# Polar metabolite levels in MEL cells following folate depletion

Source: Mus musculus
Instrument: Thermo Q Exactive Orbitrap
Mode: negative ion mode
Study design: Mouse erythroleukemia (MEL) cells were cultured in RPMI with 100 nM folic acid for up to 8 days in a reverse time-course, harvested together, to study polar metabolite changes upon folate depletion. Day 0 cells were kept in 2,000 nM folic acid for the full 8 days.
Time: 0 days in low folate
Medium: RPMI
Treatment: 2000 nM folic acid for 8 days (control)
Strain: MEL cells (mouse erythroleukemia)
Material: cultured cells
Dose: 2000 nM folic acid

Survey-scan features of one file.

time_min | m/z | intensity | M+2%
18.73 | 156.944 | 4.4e5 | -
18.73 | 96.970 | 3.3e5 | -
18.73 | 110.025 | 2.7e5 | -
18.73 | 101.025 | 2.6e5 | -
18.73 | 75.009 | 1.9e5 | -
18.73 | 105.020 | 1.7e5 | -
18.73 | 682.772 | 6.0e4 | -
18.73 | 109.041 | 6.0e4 | -
18.73 | 160.965 | 5.8e4 | -
18.73 | 140.966 | 3.6e4 | -
18.73 | 821.722 | 3.5e4 | -
18.73 | 111.057 | 2.8e4 | -
18.76 | 134.986 | 2.2e5 | -
18.76 | 138.942 | 8.3e4 | -
18.76 | 629.789 | 4.8e4 | -
18.76 | 180.959 | 4.1e4 | -
18.76 | 768.742 | 3.8e4 | -
18.78 | 136.041 | 1.4e5 | -
18.78 | 894.704 | 7.8e4 | -
18.78 | 310.878 | 6.6e4 | -
18.78 | 113.036 | 6.1e4 | -
18.78 | 163.062 | 5.0e4 | -
18.80 | 111.009 | 3.2e5 | -
18.80 | 262.908 | 1.7e5 | -
18.80 | 292.909 | 8.2e4 | -
18.83 | 244.906 | 1.7e5 | -
18.83 | 332.902 | 1.6e5 | -
18.83 | 258.910 | 8.1e4 | -
18.85 | 204.914 | 1.4e5 | -
18.87 | 222.916 | 3.0e5 | -
18.87 | 412.888 | 1.0e5 | -
18.87 | 350.872 | 9.1e4 | -
18.87 | 232.925 | 8.7e4 | -
18.90 | 122.963 | 4.8e5 | -
18.90 | 200.958 | 4.5e5 | -
18.90 | 328.880 | 2.2e5 | -
18.90 | 286.891 | 2.2e5 | -
18.90 | 228.958 | 1.2e5 | -
18.90 | 523.821 | 8.7e4 | -
18.92 | 364.875 | 2.1e5 | -
18.92 | 352.864 | 1.8e5 | -
18.92 | 228.816 | 1.3e5 | -
18.92 | 122.922 | 1.2e5 | -
18.92 | 402.373 | 1.1e5 | -
18.92 | 123.005 | 9.3e4 | -
18.95 | 438.867 | 2.2e5 | -
18.95 | 399.872 | 2.1e5 | -
18.95 | 186.973 | 1.8e5 | -
18.95 | 591.804 | 1.2e5 | -
18.97 | 207.954 | 4.2e5 | -
18.97 | 141.982 | 2.1e5 | -
18.97 | 188.928 | 1.7e5 | -
18.97 | 346.889 | 1.4e5 | -
18.99 | 82.975 | 5.3e5 | -
18.99 | 344.879 | 3.0e5 | -
18.99 | 211.953 | 3.0e5 | -
18.99 | 452.854 | 2.1e5 | -
18.99 | 188.855 | 1.6e5 | -
18.99 | 228.819 | 1.3e5 | -
19.02 | 726.782 | 5.1e5 | -
19.02 | 655.293 | 2.8e5 | -
19.02 | 244.964 | 2.4e5 | -
19.02 | 918.714 | 2.3e5 | -
19.02 | 253.928 | 2.2e5 | -
19.02 | 101.019 | 1.6e5 | -
19.02 | 399.885 | 1.6e5 | -
19.04 | 100.989 | 3.7e5 | -
19.04 | 746.759 | 3.1e5 | -
19.04 | 180.927 | 3.0e5 | -
19.04 | 600.818 | 2.9e5 | -
19.04 | 256.927 | 2.8e5 | -
19.04 | 397.861 | 2.6e5 | -
19.04 | 354.894 | 2.3e5 | -
19.04 | 773.254 | 2.1e5 | -
19.04 | 314.919 | 2.0e5 | -
19.04 | 296.920 | 1.9e5 | -
19.04 | 294.882 | 1.9e5 | -
19.04 | 687.284 | 1.6e5 | -
19.04 | 295.072 | 1.6e5 | -
19.04 | 83.726 | 1.4e5 | -
19.06 | 838.732 | 4.9e5 | -
19.06 | 966.353 | 4.1e5 | -
19.06 | 972.689 | 3.5e5 | -
19.06 | 386.882 | 3.3e5 | -
19.06 | 420.866 | 3.3e5 | -
19.06 | 246.899 | 2.7e5 | -
19.06 | 644.789 | 2.2e5 | -
19.06 | 70.312 | 2.0e5 | -
19.06 | 99.747 | 1.1e5 | -
19.09 | 706.785 | 5.2e5 | -
19.09 | 909.040 | 5.1e5 | -
19.09 | 860.722 | 4.9e5 | -
19.09 | 449.862 | 4.5e5 | -
19.09 | 732.765 | 4.3e5 | -
19.09 | 183.984 | 4.2e5 | -
19.09 | 813.741 | 4.1e5 | -
19.09 | 79.865 | 3.9e5 | -
19.09 | 779.766 | 3.8e5 | -
19.09 | 378.888 | 3.5e5 | -
19.09 | 103.414 | 3.4e5 | -
19.09 | 70.313 | 2.9e5 | -
19.09 | 76.200 | 2.6e5 | -
19.09 | 168.962 | 2.5e5 | -
19.09 | 803.741 | 2.5e5 | -
19.09 | 648.457 | 2.4e5 | -
19.09 | 957.188 | 2.4e5 | -
19.09 | 478.859 | 2.4e5 | -
19.09 | 439.864 | 2.3e5 | -
19.09 | 82.086 | 2.2e5 | -
19.09 | 601.808 | 2.1e5 | -
19.09 | 402.886 | 1.9e5 | -
19.09 | 85.751 | 1.8e5 | -
19.09 | 87.973 | 1.8e5 | -
19.09 | 401.134 | 1.7e5 | -
19.09 | 468.855 | 1.4e5 | -
19.11 | 754.758 | 4.9e5 | -
19.11 | 527.332 | 4.2e5 | -
19.11 | 205.966 | 4.1e5 | -
19.11 | 812.750 | 4.1e5 | -
19.11 | 896.044 | 3.8e5 | -
19.11 | 904.205 | 3.8e5 | -
19.11 | 134.974 | 3.4e5 | -
19.11 | 590.817 | 3.3e5 | -
19.11 | 79.864 | 3.1e5 | -
19.11 | 82.087 | 2.6e5 | -
19.11 | 103.412 | 2.6e5 | -
19.11 | 271.938 | 2.5e5 | -
19.11 | 362.893 | 2.5e5 | -
19.11 | 87.974 | 1.9e5 | -
19.11 | 93.861 | 1.8e5 | -
19.11 | 93.860 | 1.6e5 | -
19.11 | 278.929 | 1.2e5 | -
19.11 | 400.653 | 1.1e5 | -
19.11 | 91.750 | 9.4e4 | -
19.11 | 81.991 | 8.6e4 | -
19.13 | 91.638 | 4.8e5 | -
19.13 | 931.030 | 4.2e5 | -
19.13 | 163.964 | 4.1e5 | -
19.13 | 100.982 | 3.8e5 | -
19.13 | 966.686 | 3.7e5 | -
19.13 | 156.955 | 3.0e5 | -
19.13 | 202.953 | 2.9e5 | -
19.13 | 367.859 | 2.9e5 | -
19.13 | 73.978 | 2.9e5 | -
19.13 | 73.977 | 2.4e5 | -
19.13 | 931.363 | 2.4e5 | -
19.13 | 440.831 | 2.4e5 | -
19.13 | 419.868 | 2.4e5 | -
19.13 | 944.697 | 2.3e5 | -
19.13 | 122.922 | 2.3e5 | -
19.13 | 692.788 | 2.1e5 | -
19.13 | 250.940 | 2.0e5 | -
19.13 | 85.752 | 1.8e5 | -
19.13 | 100.219 | 1.8e5 | -
19.13 | 228.958 | 1.7e5 | -
19.13 | 392.856 | 1.5e5 | -
19.16 | 122.963 | 5.6e5 | -
19.16 | 620.816 | 4.8e5 | -
19.16 | 164.965 | 4.6e5 | -
19.16 | 454.353 | 4.5e5 | -
19.16 | 909.373 | 4.2e5 | -
19.16 | 697.110 | 4.0e5 | -
19.16 | 489.855 | 3.5e5 | -
19.16 | 588.838 | 3.4e5 | -
19.16 | 944.363 | 3.1e5 | -
19.16 | 347.865 | 3.1e5 | -
19.16 | 383.890 | 2.7e5 | -
19.16 | 888.048 | 2.3e5 | -
19.16 | 558.820 | 2.2e5 | -
19.16 | 76.199 | 2.1e5 | -
19.16 | 400.600 | 1.4e5 | -
19.16 | 97.526 | 1.3e5 | -
19.16 | 97.525 | 1.3e5 | -
19.16 | 87.714 | 9.7e4 | -
19.18 | 315.402 | 4.6e5 | -
19.18 | 294.891 | 3.9e5 | -
19.18 | 567.833 | 3.8e5 | -
19.18 | 334.881 | 3.7e5 | -
19.18 | 333.900 | 2.8e5 | -
19.18 | 417.858 | 2.7e5 | -
19.18 | 852.725 | 2.4e5 | -
19.18 | 187.956 | 2.1e5 | -
19.18 | 142.983 | 1.7e5 | -
19.18 | 826.236 | 1.5e5 | -
19.18 | 73.728 | 8.6e4 | -
19.21 | 951.196 | 5.0e5 | -
19.21 | 932.700 | 4.1e5 | -
19.21 | 100.989 | 4.1e5 | -
19.21 | 355.903 | 3.8e5 | -
19.21 | 817.404 | 3.7e5 | -
19.21 | 874.053 | 3.4e5 | -
19.21 | 303.910 | 2.9e5 | -
19.21 | 788.741 | 2.6e5 | -
19.21 | 347.909 | 2.2e5 | -
19.21 | 188.926 | 2.0e5 | -
19.21 | 923.368 | 1.8e5 | -
19.21 | 219.176 | 1.5e5 | -
19.21 | 555.829 | 1.4e5 | -
19.23 | 898.712 | 5.3e5 | -
19.23 | 356.905 | 3.8e5 | -
19.23 | 914.203 | 2.9e5 | -
19.23 | 707.775 | 2.6e5 | -
19.23 | 313.919 | 2.3e5 | -
19.23 | 188.852 | 2.3e5 | -
19.23 | 832.747 | 2.1e5 | -
19.23 | 293.920 | 1.8e5 | -
19.23 | 377.911 | 1.6e5 | -
19.23 | 131.968 | 1.5e5 | -
19.23 | 123.005 | 1.5e5 | -
19.23 | 697.775 | 1.3e5 | -
19.25 | 366.886 | 3.6e5 | -
19.25 | 505.836 | 3.1e5 | -
19.25 | 122.931 | 2.0e5 | -
19.25 | 188.870 | 2.0e5 | -
19.25 | 228.839 | 1.8e5 | -
19.25 | 100.952 | 1.7e5 | -
19.25 | 454.854 | 1.6e5 | -
19.25 | 294.735 | 1.5e5 | -
19.25 | 100.959 | 1.5e5 | -
19.28 | 866.725 | 3.4e5 | -
19.28 | 208.955 | 3.3e5 | -
19.28 | 188.956 | 2.5e5 | -
19.28 | 146.980 | 2.3e5 | -
19.28 | 228.816 | 1.9e5 | -
19.28 | 99.009 | 1.8e5 | -
19.28 | 294.882 | 1.4e5 | -
19.28 | 123.014 | 1.2e5 | -
19.28 | 434.845 | 1.2e5 | -
19.28 | 228.914 | 1.0e5 | -
19.30 | 538.821 | 2.7e5 | -
19.30 | 311.892 | 2.3e5 | -
19.30 | 315.903 | 1.8e5 | -
19.30 | 556.809 | 1.8e5 | -
19.30 | 229.025 | 1.5e5 | -
19.32 | 306.923 | 3.0e5 | -
19.32 | 450.843 | 2.3e5 | -
19.32 | 328.880 | 2.2e5 | -
19.32 | 123.004 | 2.0e5 | -
19.32 | 359.893 | 1.7e5 | -
19.32 | 138.999 | 1.2e5 | -
19.35 | 122.964 | 5.0e5 | -
19.35 | 167.961 | 4.7e5 | -
19.35 | 372.895 | 3.2e5 | -
19.35 | 124.002 | 2.3e5 | -
19.35 | 523.821 | 1.5e5 | -
19.37 | 291.896 | 2.7e5 | -
19.37 | 190.956 | 2.3e5 | -
19.37 | 394.853 | 1.6e5 | -
19.37 | 273.926 | 9.5e4 | -
19.37 | 288.888 | 8.3e4 | -
19.42 | 266.930 | 4.0e5 | -
19.42 | 100.982 | 2.3e5 | -
19.42 | 726.753 | 2.0e5 | -
19.42 | 409.857 | 1.3e5 | -
19.42 | 232.925 | 8.1e4 | -
19.44 | 258.910 | 9.1e4 | -
19.44 | 178.976 | 7.8e4 | -
19.44 | 140.966 | 5.3e4 | -
19.47 | 100.953 | 6.4e4 | -
19.49 | 200.958 | 4.5e5 | -
19.49 | 262.908 | 2.0e5 | -
19.49 | 461.838 | 1.9e5 | -
19.49 | 587.800 | 1.8e5 | -
19.49 | 746.749 | 1.5e5 | -
19.49 | 779.736 | 1.5e5 | -
19.49 | 162.953 | 1.0e5 | -
19.49 | 122.932 | 1.0e5 | -
19.49 | 292.909 | 9.8e4 | -
19.49 | 100.959 | 6.6e4 | -
19.49 | 194.953 | 5.1e4 | -
19.51 | 673.771 | 2.1e5 | -
19.51 | 620.787 | 2.1e5 | -
19.51 | 693.768 | 2.0e5 | -
19.51 | 799.733 | 1.2e5 | -
19.51 | 154.948 | 5.5e4 | -
19.54 | 840.707 | 3.3e5 | -
19.54 | 640.784 | 2.6e5 | -
19.54 | 567.804 | 2.0e5 | -
19.54 | 946.671 | 1.9e5 | -
19.54 | 356.376 | 9.9e4 | -
19.54 | 724.090 | 9.1e4 | -
19.54 | 392.882 | 8.4e4 | -
19.54 | 409.358 | 8.4e4 | -
19.54 | 668.766 | 7.8e4 | -
19.54 | 737.422 | 6.3e4 | -
19.56 | 562.802 | 4.0e5 | -
19.56 | 734.740 | 2.4e5 | -
19.56 | 342.884 | 2.3e5 | -
19.56 | 500.826 | 1.4e5 | -
19.56 | 701.754 | 1.2e5 | -
19.56 | 376.372 | 1.1e5 | -
19.56 | 648.771 | 1.1e5 | -
19.56 | 458.834 | 1.1e5 | -
19.56 | 962.646 | 9.7e4 | -
19.56 | 595.787 | 9.6e4 | -
19.56 | 681.758 | 9.5e4 | -
19.56 | 160.965 | 9.4e4 | -
19.56 | 787.724 | 8.7e4 | -
19.56 | 293.900 | 8.0e4 | -
19.56 | 754.738 | 7.8e4 | -
19.56 | 575.791 | 7.7e4 | -
19.56 | 101.020 | 6.5e4 | -
19.56 | 524.807 | 5.5e4 | -
19.56 | 432.875 | 5.3e4 | -
19.56 | 359.872 | 4.2e4 | -
19.58 | 363.861 | 3.6e5 | -
19.58 | 383.857 | 1.8e5 | -
19.58 | 116.929 | 1.7e5 | -
19.58 | 750.715 | 1.4e5 | -
19.58 | 856.680 | 1.1e5 | -
19.58 | 302.891 | 1.0e5 | -
19.58 | 326.910 | 1.0e5 | -
19.58 | 709.740 | 6.9e4 | -
19.58 | 101.013 | 4.5e4 | -
19.58 | 156.067 | 2.8e4 | -
19.61 | 284.899 | 3.1e5 | -
19.61 | 288.896 | 2.4e5 | -
19.61 | 644.748 | 2.3e5 | -
19.61 | 578.775 | 2.0e5 | -
19.61 | 636.761 | 9.1e4 | -
19.61 | 656.757 | 6.5e4 | -
19.61 | 103.015 | 2.8e4 | -
19.63 | 472.810 | 5.1e5 | -
19.63 | 178.935 | 4.9e5 | -
19.63 | 538.781 | 4.1e5 | -
19.63 | 156.944 | 3.3e5 | -
19.63 | 424.830 | 2.7e5 | -
19.63 | 220.945 | 1.9e5 | -
19.63 | 222.924 | 1.7e5 | -
19.63 | 371.848 | 1.6e5 | -
19.63 | 286.917 | 1.5e5 | -
19.63 | 660.722 | 1.3e5 | -
19.63 | 516.800 | 1.2e5 | -
19.63 | 766.689 | 1.1e5 | -
19.63 | 187.935 | 1.0e5 | -
19.63 | 872.655 | 8.6e4 | -
19.63 | 391.845 | 8.4e4 | -
19.63 | 388.869 | 8.4e4 | -
19.63 | 474.807 | 7.8e4 | -
19.63 | 322.897 | 6.7e4 | -
19.63 | 328.889 | 6.6e4 | -
19.63 | 348.876 | 5.8e4 | -
19.63 | 253.907 | 5.5e4 | -
19.63 | 278.882 | 5.3e4 | -
19.63 | 454.841 | 4.7e4 | -
19.63 | 372.880 | 4.6e4 | -
19.63 | 344.854 | 4.6e4 | -
19.63 | 266.914 | 4.2e4 | -
19.63 | 125.900 | 4.1e4 | -
19.63 | 265.149 | 3.9e4 | -
19.63 | 114.952 | 3.3e4 | -
19.66 | 488.784 | 3.1e5 | -
19.66 | 554.757 | 2.5e5 | -
19.66 | 282.904 | 1.6e5 | -
19.66 | 594.749 | 1.3e5 | -
19.66 | 440.804 | 1.2e5 | -
19.66 | 166.055 | 1.0e5 | -
19.66 | 140.946 | 9.6e4 | -
19.66 | 532.774 | 9.4e4 | -
19.66 | 101.981 | 8.9e4 | -
19.66 | 782.663 | 7.5e4 | -
19.66 | 379.835 | 7.4e4 | -
19.66 | 888.629 | 6.7e4 | -
19.66 | 410.836 | 6.2e4 | -
19.66 | 556.755 | 5.8e4 | -
19.66 | 404.842 | 3.8e4 | -
19.66 | 308.883 | 2.7e4 | -
19.68 | 570.731 | 2.2e5 | -
19.68 | 96.970 | 1.8e5 | -
19.68 | 676.698 | 1.2e5 | -
19.68 | 610.725 | 1.0e5 | -
19.68 | 798.637 | 9.3e4 | -
19.68 | 490.782 | 7.1e4 | -
19.68 | 138.947 | 6.8e4 | -
19.68 | 364.850 | 6.0e4 | -
19.68 | 572.728 | 5.7e4 | -
19.68 | 360.828 | 4.2e4 | -
19.68 | 344.864 | 3.6e4 | -
19.68 | 180.933 | 3.2e4 | -
19.71 | 238.890 | 1.6e5 | -
19.71 | 548.748 | 1.2e5 | -
19.71 | 814.610 | 1.0e5 | -
19.71 | 158.951 | 9.9e4 | -
19.71 | 426.810 | 9.9e4 | -
19.71 | 692.672 | 9.2e4 | -
19.71 | 626.698 | 7.9e4 | -
19.71 | 387.822 | 6.3e4 | -
19.71 | 388.853 | 6.2e4 | -
19.71 | 670.687 | 6.1e4 | -
19.71 | 550.746 | 4.8e4 | -
19.71 | 300.874 | 3.8e4 | -
19.71 | 113.000 | 2.9e4 | -
19.73 | 304.870 | 3.9e5 | -
19.73 | 504.758 | 2.3e5 | -
19.73 | 216.932 | 2.2e5 | -
19.73 | 161.958 | 2.1e5 | -
19.73 | 586.704 | 2.0e5 | -
19.73 | 116.965 | 1.6e5 | -
19.73 | 564.723 | 1.5e5 | -
19.73 | 244.932 | 1.2e5 | -
